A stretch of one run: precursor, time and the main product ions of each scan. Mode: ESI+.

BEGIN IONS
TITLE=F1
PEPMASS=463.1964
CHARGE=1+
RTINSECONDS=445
81.070 76
91.055 81
93.070 87
95.049 96
95.086 62
105.070 76
107.086 96
109.065 76
119.086 100
121.065 74
133.102 73
135.081 70
143.086 66
145.101 100
147.081 65
149.097 82
157.102 72
159.081 70
163.076 74
167.071 74
171.117 71
173.097 74
189.091 61
195.118 63
209.134 65
215.107 73
241.123 83
251.143 67
279.139 69
293.154 72
297.150 62
325.144 78
339.161 81
353.177 72
385.164 70
431.172 74
END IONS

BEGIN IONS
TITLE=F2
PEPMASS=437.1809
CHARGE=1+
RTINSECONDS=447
105.070 8
109.065 10
119.086 10
121.101 8
131.086 8
133.102 9
135.081 8
143.086 9
147.081 8
149.096 8
157.101 9
161.096 8
171.116 8
197.096 8
197.133 8
211.113 11
215.108 9
225.128 8
229.122 8
239.108 10
267.138 8
285.149 8
299.127 11
313.143 10
327.122 8
341.138 8
341.175 11
359.149 11
359.186 8
369.170 8
373.164 9
377.159 8
387.140 9
405.151 10
419.159 9
437.178 100
END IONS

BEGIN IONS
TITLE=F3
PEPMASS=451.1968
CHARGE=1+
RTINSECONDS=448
93.070 72
95.049 83
95.085 85
105.070 79
107.086 76
109.065 89
119.086 80
123.081 71
135.081 74
145.102 100
147.081 65
149.097 67
157.102 69
161.096 77
171.117 63
177.092 62
185.097 65
189.092 68
201.092 61
213.128 62
215.107 61
225.128 73
229.123 64
253.123 84
267.139 71
285.149 66
295.134 81
309.150 70
313.144 84
327.159 67
341.139 90
355.155 91
355.193 62
373.165 69
419.174 95
433.186 62
END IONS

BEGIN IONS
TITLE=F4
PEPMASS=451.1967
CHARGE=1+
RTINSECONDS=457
81.070 65
83.050 79
93.070 64
95.049 79
105.070 67
107.086 100
109.065 91
119.086 79
121.101 62
123.081 85
133.101 78
135.081 73
143.086 75
145.102 63
147.081 86
157.102 65
159.081 77
161.097 78
165.091 72
171.117 62
175.075 59
177.092 62
211.113 78
229.123 64
239.107 60
253.125 75
285.149 69
295.134 63
313.144 82
327.159 82
341.142 68
341.176 59
359.149 78
373.165 78
419.171 88
433.179 67
END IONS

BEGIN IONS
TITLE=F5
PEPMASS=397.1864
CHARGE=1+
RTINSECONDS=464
93.070 48
107.086 56
109.065 54
119.086 54
123.081 58
133.101 53
145.101 51
157.101 65
159.081 57
159.117 50
161.097 52
171.117 48
173.096 50
177.092 47
187.112 50
189.091 51
199.112 61
201.092 49
203.107 62
213.093 51
213.128 49
217.086 49
217.122 52
227.108 70
231.102 52
231.138 49
241.123 70
245.116 60
259.133 91
269.118 70
273.149 78
287.128 100
301.145 86
305.139 72
319.155 100
347.149 56
END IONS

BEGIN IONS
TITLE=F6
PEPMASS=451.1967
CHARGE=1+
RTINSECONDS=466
81.070 8
93.070 9
95.049 9
105.070 8
107.086 9
109.065 11
109.101 8
119.086 12
121.102 8
133.101 11
135.081 9
145.102 7
147.081 8
149.096 8
157.102 8
159.117 10
161.097 8
163.076 8
171.117 11
173.096 10
187.113 8
197.096 8
201.092 8
211.113 10
253.123 9
281.118 7
285.149 8
295.134 9
313.144 9
327.160 7
355.191 8
359.150 9
373.165 8
401.156 9
419.171 9
451.201 100
END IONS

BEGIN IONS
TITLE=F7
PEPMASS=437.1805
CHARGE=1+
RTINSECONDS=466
93.070 8
95.049 9
95.086 8
107.086 10
109.065 11
119.086 12
123.081 9
133.102 9
135.081 8
145.102 8
157.101 8
171.117 8
173.096 9
185.097 8
199.111 9
211.113 8
213.128 8
225.128 10
239.109 10
255.138 8
267.137 9
281.152 12
299.126 9
299.162 9
313.142 8
327.124 9
327.158 9
341.174 9
359.149 8
359.187 8
369.169 8
387.184 8
401.202 8
405.149 13
419.213 9
437.175 100
END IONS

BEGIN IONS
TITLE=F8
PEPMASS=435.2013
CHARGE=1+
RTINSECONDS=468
83.049 54
95.049 68
95.086 63
107.086 73
109.065 72
119.086 75
121.066 60
131.086 55
133.101 65
135.081 57
145.102 69
151.076 55
157.101 65
159.117 56
161.097 68
171.117 61
173.096 63
183.117 60
189.091 55
211.113 60
215.107 59
229.123 59
255.138 57
269.154 69
279.139 62
283.134 56
297.149 87
311.165 66
325.143 59
329.139 55
339.159 100
343.154 56
357.171 91
385.164 61
403.178 72
417.189 99
END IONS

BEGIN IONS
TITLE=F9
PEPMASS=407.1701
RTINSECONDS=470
81.070 8
93.070 8
95.049 8
107.086 9
109.065 9
119.086 8
121.102 8
143.086 8
145.102 8
157.102 8
161.096 8
171.117 9
173.096 9
177.091 8
199.111 8
213.129 8
227.108 9
241.123 10
255.139 13
269.153 10
283.134 9
283.166 10
287.128 8
297.149 8
301.144 8
311.128 8
311.164 8
315.160 10
329.139 12
329.176 14
343.192 9
347.150 8
357.172 10
375.141 13
389.199 10
407.168 100
END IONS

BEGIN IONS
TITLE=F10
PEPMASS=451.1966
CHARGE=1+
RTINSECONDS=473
81.070 7
83.049 7
93.070 8
95.049 8
95.086 10
105.070 9
107.086 11
109.065 9
119.086 11
121.101 7
133.101 7
135.081 10
145.102 7
147.081 7
157.102 9
159.117 7
163.076 8
169.102 7
173.097 7
175.112 7
185.097 8
187.112 8
215.107 8
225.128 9
239.108 7
255.138 7
267.139 9
271.134 9
285.150 7
295.134 7
313.144 7
327.161 8
355.192 7
373.165 7
419.168 11
451.201 100
END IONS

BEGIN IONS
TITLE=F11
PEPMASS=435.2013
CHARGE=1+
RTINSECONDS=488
93.070 75
95.049 82
95.086 75
105.070 81
107.086 80
109.065 91
119.086 78
123.080 75
133.101 81
135.081 67
145.102 77
157.101 74
159.081 64
159.117 67
175.112 66
183.117 67
187.112 73
197.133 61
201.092 63
237.128 63
251.144 63
255.138 73
269.154 68
283.134 63
297.149 61
311.164 63
325.144 64
329.177 72
339.159 70
339.196 65
357.170 93
375.181 61
385.165 62
403.176 100
417.184 82
417.232 64
END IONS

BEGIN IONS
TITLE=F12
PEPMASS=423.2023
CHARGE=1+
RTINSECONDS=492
81.070 57
93.070 56
95.049 58
95.086 58
105.070 63
107.086 58
109.065 62
119.086 82
121.102 56
123.081 56
133.101 63
145.101 74
157.101 55
159.117 54
161.097 54
171.117 60
173.096 61
187.112 63
211.113 67
225.129 65
229.123 66
239.144 60
253.124 55
257.155 58
267.138 70
271.133 62
285.113 55
285.149 73
295.283 67
299.166 65
313.144 100
327.159 86
345.170 88
373.165 65
387.177 64
391.179 90
END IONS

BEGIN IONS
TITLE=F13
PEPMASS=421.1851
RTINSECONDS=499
83.049 8
95.049 8
95.086 8
105.070 9
107.086 9
119.086 10
121.102 8
123.081 10
133.101 7
147.080 7
149.096 7
151.075 7
157.101 8
159.117 7
161.096 7
171.117 7
173.097 8
183.117 7
187.113 8
199.112 8
213.128 7
215.107 7
255.138 8
269.153 8
283.132 12
283.168 8
297.147 8
311.164 9
315.159 8
325.179 8
329.137 9
329.174 7
343.152 9
389.156 10
403.215 10
421.182 100
END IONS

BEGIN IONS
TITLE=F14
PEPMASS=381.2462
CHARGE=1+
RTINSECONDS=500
79.055 9
81.070 20
93.070 17
95.049 8
95.086 13
97.065 9
105.070 15
107.086 12
109.065 11
109.101 10
119.086 12
121.065 10
121.101 15
131.086 12
133.101 15
145.101 12
147.080 9
157.102 10
159.081 9
159.117 10
161.096 10
171.117 12
173.096 11
177.127 14
187.112 8
215.107 10
229.123 11
243.139 10
261.149 9
271.133 11
285.149 9
289.144 10
303.159 15
331.154 8
349.165 10
381.246 100
END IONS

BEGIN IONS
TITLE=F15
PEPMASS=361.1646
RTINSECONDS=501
95.086 9
105.070 10
107.086 10
119.086 13
145.101 13
157.101 13
159.081 10
159.117 11
169.102 9
171.117 11
173.096 13
183.117 11
185.133 9
187.112 10
195.118 9
199.112 10
209.134 12
213.128 13
227.107 12
227.142 10
237.130 9
241.123 14
255.139 16
269.154 16
283.133 19
283.170 16
301.144 12
301.181 13
311.165 9
315.159 13
315.197 11
329.143 12
329.174 14
343.154 15
343.191 18
361.163 100
END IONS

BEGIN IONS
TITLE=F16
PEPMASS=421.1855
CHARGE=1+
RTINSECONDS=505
81.070 7
83.049 7
93.070 7
95.049 8
105.070 8
107.086 10
109.065 9
119.086 7
121.102 8
133.101 8
135.080 8
143.086 7
145.101 9
147.081 7
157.102 7
159.117 7
161.096 7
173.096 10
183.117 8
187.112 8
199.113 8
203.107 7
213.128 7
255.138 8
269.154 8
283.170 7
297.148 8
301.142 7
315.158 8
325.178 10
343.152 12
343.190 8
357.169 8
389.155 9
403.165 7
421.181 100
END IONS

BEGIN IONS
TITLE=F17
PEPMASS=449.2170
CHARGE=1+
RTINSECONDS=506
93.070 14
95.049 13
95.086 15
107.086 16
109.065 15
109.101 10
119.086 14
121.065 11
121.101 14
123.081 11
131.086 10
133.101 12
135.081 11
145.101 12
147.081 13
149.096 12
157.101 17
159.117 12
161.096 14
163.076 11
165.091 11
171.117 10
173.096 14
197.133 11
199.112 10
203.107 11
225.128 13
229.123 15
269.154 12
311.164 11
353.175 11
371.185 11
399.181 12
417.190 13
431.201 17
449.221 100
END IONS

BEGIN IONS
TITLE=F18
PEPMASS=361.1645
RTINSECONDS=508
95.049 9
95.086 10
107.086 10
119.086 12
121.101 11
135.081 9
143.086 10
145.102 11
157.101 11
159.081 9
169.102 9
171.117 10
173.097 9
183.117 11
195.117 12
197.133 9
209.133 9
223.149 10
241.124 10
241.160 9
255.139 13
269.120 9
269.155 14
283.134 13
283.170 15
287.165 9
297.149 10
301.144 14
301.181 13
311.164 11
315.159 11
329.139 12
329.175 14
343.154 11
343.191 17
361.163 100
END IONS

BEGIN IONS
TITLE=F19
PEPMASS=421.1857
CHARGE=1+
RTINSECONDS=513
81.070 8
93.070 9
95.086 8
107.086 10
109.101 7
119.086 10
121.101 9
123.081 8
133.102 11
135.080 7
145.101 8
147.081 8
149.096 8
157.101 10
159.118 8
171.117 11
187.112 7
195.117 7
197.132 7
199.112 8
241.123 9
269.118 8
269.154 8
283.132 8
283.168 7
297.147 8
311.164 8
315.159 8
325.180 9
343.159 9
343.191 10
371.188 7
389.157 12
389.200 8
403.220 9
421.182 100
END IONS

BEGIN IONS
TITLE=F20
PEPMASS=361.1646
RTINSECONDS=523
107.086 14
119.086 12
121.102 10
131.086 11
133.102 12
145.102 14
157.102 16
159.117 11
161.097 10
171.117 13
173.097 12
185.097 10
195.117 11
199.112 14
209.132 13
213.128 10
223.113 12
227.107 12
237.129 12
241.123 17
255.139 13
269.119 12
269.154 18
283.133 16
283.170 20
287.165 10
297.149 11
301.144 15
301.180 13
311.165 13
315.159 14
329.138 15
329.176 18
343.156 13
343.191 19
361.163 100
END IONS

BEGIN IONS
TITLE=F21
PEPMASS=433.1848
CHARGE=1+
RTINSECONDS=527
81.070 85
93.070 63
95.086 95
101.043 86
105.070 73
107.086 100
109.065 68
119.086 98
121.065 61
121.101 66
123.081 78
131.086 78
133.101 81
135.081 64
145.102 81
147.081 64
157.101 91
159.117 65
161.097 59
171.117 72
173.096 74
175.076 59
187.113 69
199.112 59
201.092 69
267.139 62
281.154 71
295.170 83
327.159 63
337.181 69
341.176 74
355.192 87
369.206 59
401.158 73
401.198 77
415.212 90
END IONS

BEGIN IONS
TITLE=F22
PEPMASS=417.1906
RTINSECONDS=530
81.070 10
83.049 5
93.070 9
95.049 9
95.086 9
105.070 8
107.086 10
109.065 7
109.101 7
119.086 11
121.065 9
121.101 8
123.081 6
131.086 6
133.101 10
135.080 5
137.060 6
145.101 9
147.118 8
151.076 7
157.102 8
159.118 8
161.097 6
171.117 6
173.096 7
177.091 6
187.112 7
213.128 6
215.107 5
253.159 5
290.148 5
311.164 6
339.159 6
357.170 7
368.179 6
417.189 100
END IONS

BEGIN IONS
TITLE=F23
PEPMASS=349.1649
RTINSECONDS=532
107.086 17
119.086 18
121.101 18
133.101 15
145.102 18
157.101 20
159.117 22
161.096 18
169.101 17
171.117 19
173.096 20
175.112 16
183.117 16
187.112 15
197.133 21
201.127 15
211.113 18
211.147 15
215.108 17
229.123 27
239.108 20
243.139 19
257.119 15
257.154 28
271.134 22
271.170 29
285.185 22
289.144 19
289.181 19
299.129 15
299.165 17
313.181 22
317.140 22
317.176 18
331.191 41
349.163 100
END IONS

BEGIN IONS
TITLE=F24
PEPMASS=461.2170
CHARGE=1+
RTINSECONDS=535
81.070 11
83.050 10
93.070 9
95.049 11
95.086 9
97.065 8
105.070 14
107.086 15
109.065 11
109.101 8
119.085 16
121.101 12
123.080 11
131.086 9
133.102 11
135.081 10
137.096 8
143.086 8
145.102 11
147.081 10
149.096 8
151.076 8
157.102 8
161.096 9
171.117 8
173.096 8
187.112 8
197.133 8
199.112 9
203.107 7
205.123 10
227.107 8
281.118 8
365.174 7
383.185 7
461.224 100
END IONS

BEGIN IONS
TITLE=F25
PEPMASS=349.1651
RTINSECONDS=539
107.086 21
119.086 21
121.101 27
145.101 21
147.117 14
157.101 16
159.117 16
161.096 17
163.112 21
171.117 16
173.096 15
183.117 18
185.133 16
187.112 19
197.133 16
201.128 14
211.112 21
215.107 18
229.123 21
243.138 21
253.160 16
257.118 16
257.154 25
271.134 21
271.170 35
285.185 15
289.144 18
289.180 16
299.129 15
299.165 23
303.196 15
313.180 19
317.139 18
317.176 24
331.191 27
349.163 100
END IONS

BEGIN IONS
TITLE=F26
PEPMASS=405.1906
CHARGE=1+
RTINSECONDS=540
81.070 8
93.070 8
95.049 8
95.086 8
105.070 10
107.086 13
109.065 9
109.101 8
119.086 10
121.101 7
123.081 7
131.086 9
133.101 9
135.081 8
145.101 11
157.101 11
159.081 9
159.118 8
161.096 9
169.102 7
171.117 10
183.118 9
187.112 7
203.107 7
211.149 7
267.139 8
309.150 8
313.145 7
327.160 10
327.197 11
355.154 8
373.165 9
373.204 9
387.180 8
387.222 9
405.189 100
END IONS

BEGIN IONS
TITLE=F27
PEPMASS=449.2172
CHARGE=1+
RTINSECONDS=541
83.049 9
93.070 12
95.050 10
105.070 12
107.086 9
109.065 11
109.101 9
119.086 15
121.065 8
121.101 10
123.080 9
133.101 11
145.101 14
147.081 8
147.117 8
149.097 10
157.102 10
159.081 8
161.097 10
171.081 8
171.117 10
173.097 10
177.092 8
183.118 8
187.112 8
209.133 9
211.112 9
251.144 9
279.139 8
297.148 9
311.165 8
357.171 8
371.187 8
399.179 9
417.189 12
449.224 100
END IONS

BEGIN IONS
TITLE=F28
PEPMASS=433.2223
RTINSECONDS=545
81.070 20
83.050 16
93.070 24
95.049 17
95.086 26
105.070 25
107.086 24
109.065 22
109.102 15
119.086 25
121.065 16
121.101 21
123.081 19
131.086 18
135.081 18
143.086 18
145.102 19
149.097 24
157.101 25
159.117 21
161.096 19
171.117 23
173.097 19
185.133 18
195.118 19
197.133 22
199.112 18
213.127 19
237.003 17
295.169 16
323.164 20
327.158 15
341.176 17
355.191 17
401.198 21
433.225 100
END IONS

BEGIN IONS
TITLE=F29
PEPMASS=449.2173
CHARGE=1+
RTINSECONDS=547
81.070 60
85.065 56
93.070 79
95.049 68
95.086 61
97.065 54
105.070 60
107.086 87
109.065 70
109.102 63
119.086 100
121.065 57
121.101 70
123.081 58
131.086 59
133.102 69
135.081 69
145.102 75
147.117 58
157.102 65
161.097 60
163.076 48
163.113 47
171.118 87
173.097 60
183.117 57
185.097 49
187.112 63
189.092 48
201.091 53
205.123 65
215.107 48
311.165 58
339.160 57
357.171 53
417.190 70
END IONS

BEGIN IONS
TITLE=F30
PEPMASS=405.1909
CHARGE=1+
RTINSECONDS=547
81.070 7
93.070 9
95.049 8
95.086 9
105.070 7
107.086 9
109.065 8
109.101 7
119.086 9
121.101 8
131.086 7
133.101 10
135.080 8
145.102 10
157.102 10
159.117 10
171.117 7
173.097 8
185.097 8
187.112 8
199.113 9
211.112 8
225.129 8
261.149 10
267.139 7
285.149 9
295.133 7
295.169 8
299.165 9
313.144 8
327.159 11
327.196 9
355.192 9
373.166 10
387.221 10
405.189 100
END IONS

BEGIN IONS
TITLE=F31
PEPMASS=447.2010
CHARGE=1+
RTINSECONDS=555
81.070 11
93.070 14
95.049 9
95.086 14
105.070 12
107.086 14
109.065 14
109.101 11
119.086 16
121.102 12
123.080 9
131.085 8
133.065 9
133.101 14
135.080 10
135.117 8
143.086 9
145.102 13
147.081 8
157.101 11
159.080 8
159.117 11
161.096 9
163.112 9
169.101 10
171.117 11
173.096 11
177.091 11
183.117 8
209.132 10
213.127 9
217.122 8
281.153 9
415.172 8
429.232 13
447.198 100
END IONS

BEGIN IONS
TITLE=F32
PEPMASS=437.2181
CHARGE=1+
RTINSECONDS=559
79.055 50
81.070 59
93.070 81
95.049 49
95.086 67
105.070 70
107.086 100
109.065 72
109.101 58
119.086 73
121.101 80
123.081 65
133.102 60
135.081 55
137.060 50
145.101 77
147.081 48
149.096 52
157.101 76
159.081 53
159.117 59
161.097 54
165.091 49
169.101 50
171.117 53
173.097 66
177.092 46
183.117 59
257.118 53
267.139 60
285.149 49
313.145 51
324.205 46
327.160 56
341.175 47
405.192 58
END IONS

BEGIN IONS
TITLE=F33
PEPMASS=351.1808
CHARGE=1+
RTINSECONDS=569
81.070 41
93.070 38
95.086 48
105.070 40
107.086 51
109.065 42
109.101 38
119.086 56
121.101 43
133.101 46
145.101 57
157.102 44
159.117 37
161.096 43
171.117 58
173.096 43
185.133 48
187.112 44
199.112 52
213.128 47
231.138 56
241.123 64
245.155 38
255.174 39
259.133 56
261.149 46
273.149 56
273.185 53
283.170 38
288.204 46
291.159 38
301.180 59
319.154 46
319.191 50
333.208 38
351.178 100
END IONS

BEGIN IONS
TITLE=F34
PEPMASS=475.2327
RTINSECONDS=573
81.070 17
93.070 22
95.050 19
95.086 25
97.065 14
105.070 20
107.086 29
109.065 17
109.101 15
111.081 13
119.086 21
121.102 19
123.081 14
131.086 14
133.101 21
135.081 14
137.096 12
145.102 20
147.081 17
147.117 16
149.097 13
157.101 18
159.081 12
159.117 23
161.096 17
169.102 11
171.117 13
173.097 12
173.133 14
183.117 15
187.113 13
195.117 12
197.133 17
227.107 13
443.206 13
475.239 100
END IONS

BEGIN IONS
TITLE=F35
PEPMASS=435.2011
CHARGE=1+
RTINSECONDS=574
81.070 9
85.065 8
93.070 11
95.049 10
95.086 11
105.070 9
107.086 14
109.065 9
109.101 10
111.080 7
119.086 15
121.065 9
121.101 12
123.080 8
131.085 9
133.101 11
143.085 8
145.101 10
147.080 7
147.117 10
157.101 8
159.080 8
159.116 8
161.096 8
169.100 8
171.117 9
173.096 9
175.111 7
185.095 8
187.111 8
215.108 9
283.168 9
297.184 8
325.178 11
357.206 7
435.196 100
END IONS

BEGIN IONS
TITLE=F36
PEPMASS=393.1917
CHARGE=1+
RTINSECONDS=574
93.070 19
95.049 19
95.086 20
105.070 19
107.086 21
109.065 18
119.086 23
121.102 21
123.080 18
133.102 23
135.081 19
145.102 30
147.117 18
157.101 20
159.117 21
171.117 17
173.096 19
175.112 16
185.133 16
199.112 20
213.127 16
227.143 17
241.123 25
255.138 19
269.154 22
273.150 18
283.170 21
301.144 19
315.160 20
315.191 20
329.177 17
333.170 18
343.191 23
361.163 24
361.204 18
393.188 100
END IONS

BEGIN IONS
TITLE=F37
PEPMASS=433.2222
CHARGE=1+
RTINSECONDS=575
79.055 45
81.070 70
91.054 51
93.070 78
95.050 56
95.086 74
97.065 44
105.070 95
107.086 100
109.065 57
109.101 71
119.086 90
121.065 46
121.101 74
123.081 64
123.117 43
131.086 70
133.101 79
135.081 50
135.117 42
143.086 71
145.102 99
147.081 45
147.117 67
149.097 43
157.102 60
159.117 67
161.096 43
171.117 82
173.097 43
173.133 58
183.118 44
187.112 45
199.112 44
211.112 43
355.191 47
END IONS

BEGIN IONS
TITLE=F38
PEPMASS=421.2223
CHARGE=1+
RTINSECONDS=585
81.070 62
85.065 48
93.070 66
95.049 67
95.086 86
105.070 67
107.086 95
109.065 69
109.101 65
119.086 100
121.101 73
123.081 51
131.086 59
133.101 73
135.081 60
135.117 49
145.101 66
147.117 55
149.097 54
157.101 74
159.117 70
161.096 59
163.112 47
171.117 65
173.096 63
199.112 48
201.128 47
203.107 54
237.128 48
269.154 54
283.169 70
311.165 55
343.191 62
371.185 63
385.202 47
389.198 61
END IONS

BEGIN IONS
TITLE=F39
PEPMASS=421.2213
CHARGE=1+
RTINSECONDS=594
81.070 21
93.070 22
95.049 16
95.086 26
105.070 19
107.086 24
109.065 16
109.102 22
111.081 14
119.086 29
121.102 23
123.081 15
131.086 17
133.101 25
135.081 22
145.102 22
147.118 18
157.102 18
159.081 15
159.117 20
161.097 15
171.117 20
173.097 14
173.133 14
175.112 16
183.117 15
185.097 14
185.133 16
187.112 16
195.117 15
197.133 16
199.112 17
269.154 18
343.191 15
389.196 15
421.226 100
END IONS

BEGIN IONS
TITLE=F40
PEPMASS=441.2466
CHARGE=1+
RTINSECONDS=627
81.070 11
83.086 6
93.070 8
95.049 5
95.086 16
105.070 9
107.086 13
109.065 7
109.101 9
119.086 14
121.065 5
121.102 8
123.081 7
123.117 6
131.086 6
133.102 10
135.081 7
143.086 5
145.101 8
147.117 6
149.097 7
151.112 5
157.101 7
159.081 6
159.117 9
161.097 6
169.102 5
171.117 7
173.097 6
173.132 8
185.097 5
185.133 6
187.112 7
195.117 7
197.133 6
441.249 100
END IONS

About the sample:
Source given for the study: environmental samples
Instrument: Q Exactive
Run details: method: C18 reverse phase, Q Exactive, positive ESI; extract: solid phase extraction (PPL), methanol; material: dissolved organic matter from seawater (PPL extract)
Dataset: Lab ETNP 2017 and 2018
MassIVE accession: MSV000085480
